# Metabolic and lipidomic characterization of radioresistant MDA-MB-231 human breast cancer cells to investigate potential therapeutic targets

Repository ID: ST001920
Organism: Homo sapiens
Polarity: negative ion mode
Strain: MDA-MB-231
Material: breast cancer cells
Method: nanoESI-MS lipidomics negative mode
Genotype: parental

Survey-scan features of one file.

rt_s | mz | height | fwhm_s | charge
12 | 591.4 | 2.9e3 | 6 | -
12 | 552.4 | 2.8e3 | 1 | -
12 | 592.9 | 2.5e3 | 4 | -
12 | 583.5 | 5.3e3 | 3 | -
12 | 616.9 | 3.5e3 | 5 | -
12 | 813.7 | 2.5e3 | 2 | 1
12 | 1088.5 | 2.4e3 | 3 | -
12 | 834.4 | 3.9e3 | 11 | -
12 | 607.4 | 3.8e3 | 3 | -
13 | 557.0 | 4.4e3 | 9 | -
13 | 836.7 | 3.6e3 | 2 | -
13 | 805.0 | 2.4e3 | 1 | -
13 | 818.0 | 2.5e3 | 1 | -
13 | 1042.5 | 2.4e3 | 3 | -
13 | 539.1 | 5.7e3 | 9 | -
13 | 583.3 | 5.6e3 | 6 | -
13 | 576.0 | 4.1e3 | 4 | -
13 | 552.2 | 3.8e3 | 8 | -
13 | 819.6 | 2.9e3 | 2 | -
13 | 1064.8 | 2.8e3 | 3 | -
13 | 889.6 | 3.2e3 | 5 | -
13 | 775.6 | 3.0e3 | 4 | -
13 | 776.6 | 2.9e3 | 3 | 1
13 | 746.9 | 2.4e3 | 2 | -
13 | 641.4 | 2.3e3 | 4 | -
13 | 789.7 | 4.8e3 | 1 | -
13 | 589.3 | 4.2e3 | 5 | -
13 | 577.8 | 4.0e3 | 2 | -
13 | 512.0 | 2.8e3 | 10 | -
13 | 614.2 | 2.7e3 | 1 | -
13 | 835.7 | 5.8e3 | 3 | -
13 | 758.2 | 4.8e3 | 11 | -
13 | 600.6 | 2.5e3 | 4 | -
13 | 509.1 | 6.3e3 | 11 | -
13 | 757.9 | 5.0e3 | 5 | -
13 | 864.7 | 3.7e3 | 3 | -
13 | 810.0 | 3.6e3 | 4 | -
13 | 579.6 | 3.0e3 | 5 | -
13 | 1040.5 | 3.0e3 | 4 | -
13 | 509.8 | 2.9e3 | 5 | -
14 | 534.6 | 6.3e3 | 3 | -
14 | 789.4 | 5.9e3 | 11 | -
14 | 539.3 | 5.3e3 | 2 | -
14 | 558.4 | 4.8e3 | 6 | -
14 | 861.6 | 4.4e3 | 5 | -
14 | 511.3 | 4.3e3 | 3 | -
14 | 748.0 | 3.9e3 | 1 | -
14 | 830.5 | 2.9e3 | 2 | -
14 | 790.7 | 2.8e3 | 1 | -
14 | 601.2 | 2.5e3 | 2 | -
14 | 790.4 | 5.1e3 | 4 | -
14 | 632.0 | 2.9e3 | 7 | -
14 | 750.6 | 2.4e3 | 3 | -
14 | 593.6 | 4.1e3 | 1 | -
14 | 718.5 | 4.1e3 | 4 | -
14 | 1065.5 | 2.6e3 | 1 | -
14 | 807.8 | 6.6e3 | 6 | -
14 | 579.1 | 4.4e3 | 6 | -
14 | 540.1 | 3.1e3 | 5 | -
14 | 639.0 | 2.5e3 | 2 | -
14 | 622.1 | 2.4e3 | 14 | -
14 | 588.1 | 4.8e3 | 8 | -
14 | 1065.9 | 3.4e3 | 2 | -
14 | 883.6 | 2.9e3 | 3 | -
14 | 844.5 | 2.6e3 | 6 | 1
14 | 622.1 | 2.4e3 | 11 | -
14 | 512.2 | 2.3e3 | 10 | -
14 | 887.0 | 2.3e3 | 1 | -
14 | 557.0 | 4.1e3 | 3 | -
14 | 758.6 | 3.8e3 | 7 | -
14 | 716.6 | 2.4e3 | 4 | -
14 | 591.1 | 3.6e3 | 9 | -
14 | 598.0 | 2.9e3 | 11 | -
14 | 1038.4 | 2.5e3 | 5 | 1
14 | 811.2 | 2.5e3 | 10 | -
14 | 764.5 | 2.5e3 | 1 | -
14 | 642.0 | 2.4e3 | 16 | -
14 | 816.3 | 2.4e3 | 6 | -
14 | 595.5 | 4.3e3 | 3 | -
14 | 774.5 | 3.6e3 | 5 | -
14 | 1065.9 | 3.1e3 | 11 | -
14 | 1087.6 | 3.0e3 | 5 | -
15 | 595.2 | 6.3e3 | 16 | -
15 | 807.3 | 5.9e3 | 3 | -
15 | 556.7 | 4.4e3 | 5 | -
15 | 589.9 | 3.6e3 | 4 | -
15 | 631.1 | 3.4e3 | 5 | -
15 | 832.5 | 3.1e3 | 2 | -
15 | 806.5 | 3.3e3 | 5 | -
15 | 623.0 | 2.4e3 | 2 | -
15 | 640.9 | 2.3e3 | 7 | -
15 | 818.7 | 3.5e3 | 1 | -
15 | 606.1 | 3.3e3 | 3 | -
15 | 510.0 | 3.1e3 | 5 | -
15 | 639.9 | 2.7e3 | 8 | -
15 | 553.1 | 2.5e3 | 6 | -
15 | 749.7 | 2.5e3 | 4 | -
15 | 582.2 | 5.6e3 | 7 | -
15 | 610.9 | 5.6e3 | 1 | -
15 | 835.6 | 5.1e3 | 5 | -
